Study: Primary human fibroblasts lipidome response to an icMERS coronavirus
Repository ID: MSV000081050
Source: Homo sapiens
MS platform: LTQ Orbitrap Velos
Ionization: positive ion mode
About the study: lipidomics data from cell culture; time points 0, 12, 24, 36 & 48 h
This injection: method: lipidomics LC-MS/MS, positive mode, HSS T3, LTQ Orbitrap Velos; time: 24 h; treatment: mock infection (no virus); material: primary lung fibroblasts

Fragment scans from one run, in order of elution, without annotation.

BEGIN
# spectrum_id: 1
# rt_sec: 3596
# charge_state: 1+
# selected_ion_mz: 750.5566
125.000 27, 146.982 32, 184.073 999, 185.077 306, 186.078 206,
187.081 25
END

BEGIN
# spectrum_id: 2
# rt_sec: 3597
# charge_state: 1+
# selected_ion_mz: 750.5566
184.009 999, 185.035 296, 186.025 202, 359.377 68, 361.401 132,
364.300 539, 365.325 45, 387.376 373, 390.333 566, 392.318 276,
565.817 112, 607.776 169, 608.805 103, 609.806 493, 625.762 188,
626.674 597, 663.591 65, 690.823 39, 692.655 40, 707.570 226,
732.671 221, 733.821 47
END

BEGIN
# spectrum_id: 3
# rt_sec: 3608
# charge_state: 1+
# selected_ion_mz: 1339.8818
467.376 91, 632.510 316, 747.847 43, 760.500 53, 768.580 136,
769.685 178, 773.886 36, 774.787 41, 795.164 51, 811.554 42,
945.801 58, 956.936 393, 971.616 151, 975.040 110, 1015.290 70,
1118.892 309, 1136.954 411, 1279.284 48, 1307.873 67, 1321.961 999,
1322.687 36
END

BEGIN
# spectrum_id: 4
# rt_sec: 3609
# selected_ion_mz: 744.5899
184.011 999, 480.413 24, 504.428 76, 603.649 253, 683.720 23,
684.616 165, 685.635 90
END

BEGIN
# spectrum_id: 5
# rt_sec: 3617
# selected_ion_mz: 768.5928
120.966 23, 146.982 192, 164.008 75, 184.074 394, 341.305 37,
563.540 338, 585.523 156, 605.551 50, 627.533 177, 709.515 999,
725.509 41, 768.588 314
END

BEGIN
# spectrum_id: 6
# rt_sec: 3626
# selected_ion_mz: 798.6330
183.999 999, 185.005 160, 185.990 36, 614.655 27, 656.919 26,
657.674 357, 738.703 87, 739.599 59
END

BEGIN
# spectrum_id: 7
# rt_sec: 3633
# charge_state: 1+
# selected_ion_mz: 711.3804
319.357 295, 337.311 999, 339.979 338, 563.613 35, 564.623 408,
565.593 119, 585.621 37, 586.607 397, 587.561 137, 613.785 25,
652.711 29, 653.590 25, 665.583 37, 666.610 37, 692.676 36,
694.174 597
END

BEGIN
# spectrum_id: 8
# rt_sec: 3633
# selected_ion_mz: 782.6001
93.070 24, 95.085 35, 107.085 21, 109.101 24, 119.086 20,
121.101 35, 135.117 21, 146.982 187, 184.074 569, 294.316 41,
295.319 48, 389.306 502, 390.309 999, 391.312 677, 392.292 121,
393.296 175, 394.299 89, 577.519 95, 599.500 220, 641.595 28,
723.489 126
END

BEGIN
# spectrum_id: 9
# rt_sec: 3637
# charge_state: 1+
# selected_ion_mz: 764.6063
125.000 62, 184.073 999, 185.077 226, 186.078 103, 294.315 183,
295.319 188, 296.322 38
END

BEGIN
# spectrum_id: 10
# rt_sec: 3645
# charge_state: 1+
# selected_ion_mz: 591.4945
169.074 33, 265.294 49, 279.292 119, 307.322 134, 309.210 148,
313.291 237, 314.244 60, 325.281 50, 327.244 57, 335.327 410,
349.399 38, 359.356 34, 531.772 101, 533.801 69, 535.535 232,
536.605 33, 545.666 149, 555.721 209, 572.792 93, 573.707 999,
574.575 247, 579.571 38
END

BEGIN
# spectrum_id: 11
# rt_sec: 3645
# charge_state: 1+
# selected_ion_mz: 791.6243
125.000 34, 184.073 999, 185.077 305, 186.078 192
END

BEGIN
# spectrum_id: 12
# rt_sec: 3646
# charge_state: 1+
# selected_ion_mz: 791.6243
183.981 999, 184.957 291, 185.977 162, 606.685 23
END

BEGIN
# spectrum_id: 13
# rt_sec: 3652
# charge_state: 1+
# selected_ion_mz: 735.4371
184.042 999, 185.017 265, 186.104 70, 294.349 25, 295.305 26,
322.039 233, 323.148 69, 361.414 104, 362.440 333, 371.176 23,
379.407 271, 380.432 608, 589.691 106, 590.639 57, 611.747 114,
612.685 112, 638.873 26, 701.676 51, 717.817 31, 718.959 229,
719.565 298, 720.311 21
END

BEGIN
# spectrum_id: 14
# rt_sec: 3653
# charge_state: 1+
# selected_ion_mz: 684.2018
147.066 52, 149.045 332, 167.056 55, 207.032 67, 221.084 469,
223.064 72, 225.043 321, 239.095 175, 266.999 67, 281.051 174,
285.010 216, 295.103 35, 299.062 170, 324.987 32, 341.018 944,
355.070 740, 359.029 999, 400.985 176, 415.036 36, 418.995 63,
429.088 419, 475.003 79
END

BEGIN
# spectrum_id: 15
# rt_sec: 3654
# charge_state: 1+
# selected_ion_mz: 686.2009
149.045 610, 221.084 761, 222.085 184, 223.079 230, 225.043 506,
239.095 311, 281.051 200, 285.010 274, 299.062 195, 341.017 879,
342.018 489, 343.015 888, 355.070 602, 356.070 421, 357.067 764,
359.028 932, 360.029 523, 361.026 999, 402.983 204, 429.088 307,
430.090 220, 431.087 590
END

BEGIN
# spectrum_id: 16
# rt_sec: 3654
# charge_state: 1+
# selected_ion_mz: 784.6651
146.982 387, 184.073 999, 264.268 112, 579.534 201, 601.516 237,
725.505 66
END

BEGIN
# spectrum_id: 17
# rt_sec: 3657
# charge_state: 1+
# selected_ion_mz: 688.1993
149.045 491, 221.085 438, 223.081 370, 225.043 287, 227.040 313,
287.007 247, 341.018 292, 342.019 321, 343.016 946, 344.016 405,
345.014 378, 356.070 260, 357.068 690, 358.067 295, 359.037 356,
359.056 352, 360.030 371, 361.026 999, 362.027 426, 363.025 386,
431.087 411, 433.085 323
END

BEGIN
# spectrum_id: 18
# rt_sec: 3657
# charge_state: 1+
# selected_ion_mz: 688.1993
223.165 29, 297.181 34, 339.346 23, 341.185 58, 342.064 53,
343.066 159, 344.101 74, 345.026 88, 355.182 58, 356.105 77,
357.084 217, 358.092 97, 359.066 124, 360.013 30, 360.952 40,
429.163 122, 430.133 214, 431.159 999, 432.170 509, 433.126 787,
671.521 202
END

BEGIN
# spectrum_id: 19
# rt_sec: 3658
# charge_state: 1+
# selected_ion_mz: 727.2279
311.374 65, 402.326 69, 414.460 248, 415.300 88, 429.898 105,
451.537 69, 455.362 109, 460.657 158, 486.278 59, 563.656 80,
580.558 79, 602.663 999, 603.732 366, 628.665 151, 666.716 102,
667.525 248, 668.732 213, 670.856 143, 683.591 999, 684.686 573,
708.677 184, 709.815 215
END

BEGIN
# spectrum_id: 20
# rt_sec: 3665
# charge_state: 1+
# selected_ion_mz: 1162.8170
438.420 63, 512.228 70, 534.034 94, 565.672 26, 615.658 97,
634.814 89, 670.808 34, 750.660 39, 763.849 58, 784.859 81,
785.734 74, 830.623 49, 998.802 505, 999.901 595, 1000.918 999,
1001.841 67, 1019.763 70, 1078.844 32, 1145.108 178
END

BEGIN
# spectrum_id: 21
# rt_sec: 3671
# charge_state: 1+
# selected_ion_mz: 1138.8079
264.240 31, 614.883 21, 615.876 30, 632.702 177, 633.829 315,
634.778 298, 650.870 24, 651.715 37, 652.677 43, 795.865 32,
796.864 69, 813.648 23, 814.888 23, 958.001 49, 958.880 148,
975.916 24, 976.976 83, 1120.901 999, 1121.833 31
END

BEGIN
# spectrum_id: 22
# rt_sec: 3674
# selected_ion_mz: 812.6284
184.029 825, 184.946 50, 627.676 44, 628.658 205, 629.737 72,
671.794 25, 751.693 94, 752.673 999, 753.659 316, 793.819 86,
794.829 68
END

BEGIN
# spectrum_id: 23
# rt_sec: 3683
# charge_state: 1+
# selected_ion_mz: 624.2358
147.066 74, 149.045 414, 167.055 71, 207.033 130, 209.012 43,
221.085 999, 225.043 675, 227.022 20, 239.095 386, 281.051 288,
295.103 387, 299.062 259, 313.114 51, 341.017 30, 355.070 89,
359.029 28, 369.122 125
END

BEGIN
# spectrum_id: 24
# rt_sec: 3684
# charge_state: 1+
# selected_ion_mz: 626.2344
149.045 516, 151.041 93, 167.055 95, 207.033 140, 221.084 999,
222.085 289, 223.081 428, 225.043 742, 226.043 216, 227.039 256,
239.095 391, 240.096 120, 241.092 159, 281.051 236, 283.048 168,
295.103 282, 296.104 125, 297.100 223, 299.062 199, 300.062 92,
301.059 174, 371.121 107
END

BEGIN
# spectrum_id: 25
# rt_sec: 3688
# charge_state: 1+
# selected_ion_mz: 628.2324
221.158 463, 222.088 317, 223.084 575, 224.072 148, 225.054 225,
241.115 132, 295.092 302, 296.133 299, 297.130 730, 298.108 291,
299.121 300, 341.364 688, 342.347 162, 369.153 142, 370.178 215,
371.174 797, 372.197 424, 373.194 521, 445.240 121, 447.227 190,
610.671 476, 611.312 999
END

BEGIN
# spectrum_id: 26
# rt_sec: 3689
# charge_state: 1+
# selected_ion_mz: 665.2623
288.279 20, 341.390 47, 344.412 80, 362.387 28, 427.505 20,
497.430 34, 551.492 35, 552.606 112, 553.446 185, 566.679 21,
607.522 39, 608.498 437, 609.498 999, 617.568 20, 630.720 191,
646.763 213, 647.675 368, 648.679 493
END

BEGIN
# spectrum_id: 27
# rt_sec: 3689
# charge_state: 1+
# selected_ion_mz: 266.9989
223.978 301, 224.979 999
END

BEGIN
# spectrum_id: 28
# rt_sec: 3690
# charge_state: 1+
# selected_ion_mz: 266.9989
109.854 145, 123.032 243, 141.027 82, 144.088 100, 149.140 224,
152.150 43, 154.185 138, 167.116 314, 169.159 289, 197.180 68,
205.248 80, 206.094 121, 210.253 72, 211.150 73, 220.260 220,
221.131 234, 225.256 73, 239.099 93, 241.862 111, 248.013 62,
249.208 999, 250.283 91
END

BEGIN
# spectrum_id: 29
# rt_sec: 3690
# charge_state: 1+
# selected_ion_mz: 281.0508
141.163 108, 143.106 28, 163.111 93, 167.177 49, 206.181 94,
207.112 105, 222.040 49, 235.251 74, 262.175 26, 263.141 999,
267.040 318
END

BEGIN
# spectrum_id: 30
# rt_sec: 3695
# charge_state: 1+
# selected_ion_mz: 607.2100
221.153 22, 266.322 64, 284.340 50, 295.243 38, 322.394 30,
369.114 43, 495.470 216, 532.623 22, 546.672 20, 551.407 999,
570.832 34, 588.777 312, 589.740 208
END

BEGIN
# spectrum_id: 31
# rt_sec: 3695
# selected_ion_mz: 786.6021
184.018 999, 185.010 21, 602.642 32, 624.755 108, 645.688 57,
726.650 214, 727.620 69, 768.792 32
END

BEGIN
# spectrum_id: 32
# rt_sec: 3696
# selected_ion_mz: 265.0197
95.085 6, 199.155 5, 222.977 156, 223.978 122, 224.979 17,
247.243 6, 248.986 7, 249.997 7, 265.020 999
END

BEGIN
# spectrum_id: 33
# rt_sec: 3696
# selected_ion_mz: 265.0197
101.093 32, 128.070 22, 132.135 60, 133.164 154, 135.045 23,
145.105 31, 147.193 38, 160.930 58, 173.138 76, 191.198 31,
193.173 27, 197.248 62, 206.200 173, 207.247 75, 223.080 28,
229.239 37, 247.230 999
END

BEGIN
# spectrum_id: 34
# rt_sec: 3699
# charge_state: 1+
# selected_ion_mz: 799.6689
184.006 999, 184.993 28, 657.707 30, 658.710 161, 739.711 22,
781.725 174
END

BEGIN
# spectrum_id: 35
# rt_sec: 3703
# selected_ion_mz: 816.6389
183.988 999, 184.971 225, 185.938 71, 631.661 101, 633.643 25,
757.560 245, 773.662 50, 798.735 69
END

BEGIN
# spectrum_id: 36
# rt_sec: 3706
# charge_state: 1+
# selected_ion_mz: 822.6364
184.004 999, 510.446 24, 638.636 21, 639.681 63, 681.747 42,
762.687 240, 763.661 414
END

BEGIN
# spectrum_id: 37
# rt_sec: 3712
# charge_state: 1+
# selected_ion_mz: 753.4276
361.269 191, 362.285 185, 364.323 162, 365.265 51, 389.286 64,
392.345 989, 393.328 832, 414.313 135, 589.734 64, 606.696 61,
612.685 224, 627.707 111, 628.623 999, 629.622 506, 655.772 54,
668.725 59, 693.584 88, 694.637 132, 709.588 996, 710.702 730,
734.678 132, 735.702 307
END

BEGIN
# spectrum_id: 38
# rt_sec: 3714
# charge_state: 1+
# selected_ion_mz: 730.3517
184.054 37, 339.328 221, 392.310 999, 712.690 124
END

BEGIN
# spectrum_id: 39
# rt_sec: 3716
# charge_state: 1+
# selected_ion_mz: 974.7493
91.112 38, 184.073 357, 223.978 80, 224.979 579, 264.989 65,
265.989 124, 266.989 999, 328.710 45, 350.039 32, 458.938 37,
639.702 35, 879.533 35, 969.866 44
END

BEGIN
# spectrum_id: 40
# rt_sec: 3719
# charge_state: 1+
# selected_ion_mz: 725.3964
333.354 253, 340.038 222, 351.388 999, 666.667 20, 707.512 59,
708.414 320
END

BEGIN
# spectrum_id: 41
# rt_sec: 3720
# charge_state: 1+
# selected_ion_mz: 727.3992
236.825 43, 249.285 40, 250.090 61, 306.331 45, 333.375 376,
340.107 224, 341.080 133, 342.175 185, 349.786 43, 351.385 705,
352.436 752, 353.403 682, 454.438 250, 537.482 42, 552.722 52,
596.856 93, 603.680 69, 623.841 47, 659.881 41, 668.455 217,
709.026 224, 710.374 999
END

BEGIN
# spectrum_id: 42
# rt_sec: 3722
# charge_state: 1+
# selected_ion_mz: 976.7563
590.055 21, 615.863 23, 632.814 91, 633.746 338, 634.792 413,
652.788 60, 797.036 22, 814.309 22, 835.972 20, 958.858 999,
959.732 39
END

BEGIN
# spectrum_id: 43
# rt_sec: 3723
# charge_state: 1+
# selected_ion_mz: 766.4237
183.987 405, 185.017 131, 186.083 77, 264.289 179, 378.425 115,
389.420 27, 406.435 65, 484.406 27, 581.686 38, 586.788 96,
604.722 60, 625.638 999, 641.623 34, 642.815 25, 667.903 28,
668.792 93, 707.623 721, 709.729 25, 723.713 183, 748.234 39,
749.058 88, 749.728 42
END

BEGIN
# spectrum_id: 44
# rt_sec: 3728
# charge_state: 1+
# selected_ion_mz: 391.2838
71.056 121, 113.063 274, 148.936 999, 166.973 229, 261.024 146,
279.127 879, 373.428 36
END

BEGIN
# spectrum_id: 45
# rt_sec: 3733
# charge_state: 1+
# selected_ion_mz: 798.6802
183.996 999, 184.996 95, 186.079 28, 591.772 23, 613.667 29,
615.615 49, 618.710 178, 636.886 39, 656.738 25, 657.723 539,
738.657 84, 739.656 241, 754.743 46, 755.742 106, 765.690 27,
779.918 22, 780.821 753, 781.812 26
END

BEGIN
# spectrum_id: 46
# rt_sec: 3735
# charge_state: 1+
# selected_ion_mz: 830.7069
184.084 83, 645.810 45, 647.650 29, 650.777 33, 668.756 999,
689.660 45, 770.969 24, 771.640 174, 787.670 102, 812.874 52
END

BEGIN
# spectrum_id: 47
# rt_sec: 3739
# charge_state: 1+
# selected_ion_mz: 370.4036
106.041 24, 111.099 23, 136.057 43, 147.844 41, 162.201 67,
186.030 25, 194.189 24, 221.127 20, 226.097 35, 230.249 83,
234.261 34, 244.250 95, 282.139 159, 289.024 42, 300.275 65,
338.314 26, 353.436 999
END

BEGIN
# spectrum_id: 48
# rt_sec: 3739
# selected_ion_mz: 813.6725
183.971 999, 184.952 90, 208.016 20, 627.840 27, 628.598 101,
629.727 122, 630.647 54, 651.716 49, 672.673 47, 752.582 97,
753.603 657, 754.604 262, 795.777 132
END

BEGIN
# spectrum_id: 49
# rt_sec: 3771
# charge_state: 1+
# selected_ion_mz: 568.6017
267.292 66, 268.240 103, 296.332 642, 297.337 109, 298.326 59,
300.348 408, 312.368 215, 313.352 49, 532.649 85, 533.665 58,
550.713 999, 551.693 522
END

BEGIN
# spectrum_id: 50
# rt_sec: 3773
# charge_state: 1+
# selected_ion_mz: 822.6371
184.008 999, 508.518 23, 554.462 51, 639.680 40, 641.793 21,
681.789 91, 762.699 163, 763.691 492, 779.689 87
END

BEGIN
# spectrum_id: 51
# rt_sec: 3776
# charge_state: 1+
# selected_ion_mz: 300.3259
99.035 31, 122.066 26, 171.150 37, 225.188 21, 240.234 102,
254.298 33, 258.107 37, 265.229 64, 282.295 999, 283.258 404
END

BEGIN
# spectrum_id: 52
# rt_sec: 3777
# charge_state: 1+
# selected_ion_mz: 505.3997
123.076 416, 125.120 392, 138.923 462, 151.167 988, 165.193 463,
171.133 215, 179.223 246, 193.217 295, 293.227 262, 323.366 500,
421.434 332, 435.504 242, 443.524 336, 445.459 849, 446.409 288,
447.417 999, 460.209 444, 486.754 500, 488.567 858, 492.894 442,
496.150 321, 496.906 276
END

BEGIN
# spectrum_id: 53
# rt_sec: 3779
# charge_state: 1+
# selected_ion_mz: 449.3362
95.085 636, 97.101 790, 109.101 999, 111.116 361, 123.117 891,
137.132 433, 149.023 984, 150.027 596, 151.028 425, 197.221 281,
301.298 305, 358.400 324, 444.494 280
END

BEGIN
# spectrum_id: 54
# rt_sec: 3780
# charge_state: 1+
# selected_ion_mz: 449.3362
85.054 272, 123.069 85, 137.110 155, 141.146 760, 142.062 447,
207.234 103, 289.173 245, 290.172 476, 291.266 538, 308.313 158,
309.325 248, 361.338 68, 365.398 124, 389.204 191, 391.423 154,
413.486 132, 417.468 90, 419.496 287, 431.526 999, 432.505 159,
433.258 115, 437.734 64
END

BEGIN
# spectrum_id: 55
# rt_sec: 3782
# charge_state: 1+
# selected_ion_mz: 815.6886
184.006 999, 184.983 237, 185.977 58, 797.810 251
END

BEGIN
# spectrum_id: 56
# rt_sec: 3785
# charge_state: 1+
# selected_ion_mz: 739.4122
340.143 97, 347.389 156, 365.409 375, 370.435 999, 371.298 20,
608.907 21, 720.924 29, 722.276 170
END

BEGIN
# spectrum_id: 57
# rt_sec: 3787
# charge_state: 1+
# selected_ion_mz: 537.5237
99.048 78, 113.121 120, 123.105 72, 127.127 129, 141.049 232,
151.088 88, 155.179 198, 169.116 165, 183.142 75, 225.174 431,
239.226 248, 257.319 107, 263.272 455, 281.235 999, 282.207 203,
297.287 481, 299.253 75, 504.142 193, 509.662 79, 518.847 83,
519.660 391, 520.296 269
END

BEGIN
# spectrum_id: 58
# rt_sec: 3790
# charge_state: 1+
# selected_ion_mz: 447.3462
85.034 239, 141.043 826, 148.945 106, 287.716 24, 289.128 999,
307.175 404, 429.438 31, 431.039 59
END

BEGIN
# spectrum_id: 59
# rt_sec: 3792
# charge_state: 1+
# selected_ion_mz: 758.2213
147.066 129, 149.045 724, 167.055 134, 184.073 164, 207.033 84,
221.084 509, 223.064 47, 225.043 349, 239.095 201, 266.998 45,
281.051 999, 285.010 170, 299.062 954, 326.966 97, 341.018 693,
344.976 212, 355.070 544, 359.029 712, 400.986 65, 415.037 661,
429.089 213, 475.003 88
END

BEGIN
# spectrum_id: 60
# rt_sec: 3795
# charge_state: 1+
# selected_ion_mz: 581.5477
137.109 26, 239.229 156, 240.245 84, 257.235 55, 267.264 103,
268.278 70, 269.333 21, 313.313 657, 562.775 50, 563.683 999
END

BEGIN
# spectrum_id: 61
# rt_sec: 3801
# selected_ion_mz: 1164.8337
266.319 118, 512.361 91, 523.004 85, 560.305 97, 589.577 151,
612.624 125, 643.709 336, 660.768 999, 679.006 95, 697.599 126,
722.828 82, 772.967 114, 812.102 118, 823.227 148, 840.785 122,
845.038 120, 879.968 258, 880.645 98, 985.137 372, 1087.771 117,
1146.952 396, 1147.600 74
END

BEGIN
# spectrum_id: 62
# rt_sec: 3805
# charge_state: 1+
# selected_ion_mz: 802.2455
184.021 999, 184.937 51, 207.081 25, 208.987 20, 225.012 22,
251.099 100, 295.241 26, 659.656 32, 660.730 329, 661.818 132,
678.813 20, 759.695 33, 783.923 69, 784.905 23
END

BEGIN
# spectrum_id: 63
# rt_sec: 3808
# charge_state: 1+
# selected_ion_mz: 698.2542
147.066 86, 149.045 507, 167.055 89, 207.032 129, 209.012 46,
221.084 999, 225.043 710, 227.022 26, 239.095 400, 281.051 380,
295.103 345, 299.062 349, 313.114 41, 355.070 103, 359.028 21,
369.122 155
END
